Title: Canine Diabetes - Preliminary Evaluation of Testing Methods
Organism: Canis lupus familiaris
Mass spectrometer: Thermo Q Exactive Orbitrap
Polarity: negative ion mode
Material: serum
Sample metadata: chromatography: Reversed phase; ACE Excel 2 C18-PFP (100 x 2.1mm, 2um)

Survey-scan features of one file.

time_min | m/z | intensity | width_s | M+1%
0.05 | 118.0160 | 1.4e7 | 1 | -
0.05 | 136.0265 | 3.5e6 | 1 | -
0.05 | 117.0208 | 3.1e6 | 1 | -
0.05 | 152.0214 | 2.2e6 | 1 | -
0.05 | 108.0315 | 2.2e6 | 1 | -
0.05 | 116.0256 | 1.9e6 | 1 | -
0.05 | 112.0153 | 1.9e6 | 1 | -
0.05 | 111.0313 | 1.5e6 | 1 | -
0.05 | 142.0160 | 1.4e6 | 1 | -
0.05 | 131.0364 | 1.2e6 | 1 | -
0.05 | 141.0208 | 9.8e5 | 1 | -
0.05 | 150.0423 | 9.4e5 | 1 | -
0.05 | 109.0156 | 9.1e5 | 1 | -
0.05 | 130.0411 | 6.6e5 | 1 | -
0.05 | 93.0204 | 2.4e6 | 1 | -
0.05 | 160.0377 | 1.6e6 | 1 | -
0.05 | 107.0363 | 1.4e6 | 1 | -
0.05 | 135.0426 | 1.4e6 | 1 | -
0.05 | 120.0316 | 1.1e6 | 1 | -
0.05 | 145.0269 | 8.6e5 | 1 | -
0.05 | 132.0317 | 8.5e5 | 1 | -
0.05 | 159.0425 | 6.7e5 | 1 | -
0.06 | 112.9857 | 1.5e7 | 1 | 3
0.06 | 106.0410 | 3.3e6 | 1 | -
0.06 | 82.9537 | 9.8e5 | 1 | -
0.06 | 116.9286 | 1.3e7 | 1 | -
0.06 | 144.9235 | 3.1e6 | 1 | -
0.06 | 100.9334 | 2.7e6 | 1 | -
0.06 | 180.9732 | 1.8e6 | 1 | 4
0.06 | 248.9605 | 1.6e6 | 1 | 5
0.06 | 173.9262 | 1.1e6 | 1 | -
0.06 | 129.9364 | 9.8e5 | 1 | -
0.06 | 184.9160 | 9.4e5 | 1 | -
0.06 | 316.9479 | 6.9e5 | 1 | -
0.06 | 115.9208 | 6.7e5 | 1 | -
0.07 | 242.9434 | 6.9e5 | 1 | -
0.07 | 190.9285 | 3.2e6 | 1 | 3
0.07 | 146.9387 | 2.0e6 | 1 | -
0.07 | 187.9288 | 1.2e6 | 1 | 18
0.07 | 143.9390 | 6.9e5 | 1 | -
